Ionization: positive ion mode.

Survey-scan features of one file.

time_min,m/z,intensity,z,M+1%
10.99,302.841,6.1e0,-,-
11.00,141.986,1.6e1,-,-
11.00,124.965,9.6e0,-,-
11.04,108.516,1.7e1,-,-
11.04,185.918,1.3e1,-,-
11.04,391.287,1.1e1,-,-
11.04,183.923,1.0e1,-,-
11.05,108.962,1.0e1,-,-
11.07,142.993,1.7e1,-,-
11.07,130.965,9.7e0,-,-
11.07,106.905,8.1e0,-,-
11.07,109.514,6.8e0,-,-
11.09,156.990,1.7e1,-,-
11.09,128.947,8.1e0,-,-
11.10,146.956,6.8e0,-,-
11.10,165.985,4.1e0,-,-
11.14,241.881,1.6e1,-,-
11.14,158.003,9.1e0,-,-
11.14,155.974,6.1e0,-,-
11.14,100.569,5.1e0,-,-
11.16,149.939,1.2e1,-,-
11.16,109.967,9.1e0,-,-
11.16,110.013,4.1e0,-,-
11.17,102.507,1.8e1,-,-
11.17,185.929,1.1e1,-,-
11.21,297.080,1.0e1,-,-
11.24,149.025,1.1e1,-,-
11.24,110.978,8.8e0,-,-
11.24,128.033,6.1e0,-,-
11.26,100.959,1.7e1,-,-
11.27,140.949,1.6e1,-,-
11.31,178.986,9.1e0,-,-
11.31,112.961,8.1e0,-,-
11.31,159.965,7.1e0,-,-
11.33,133.930,4.9e0,-,-
11.34,153.133,6.1e0,-,-
11.38,156.967,9.1e0,-,-
11.38,102.011,8.1e0,-,-
11.38,306.889,8.1e0,-,-
11.39,114.966,1.4e1,-,-
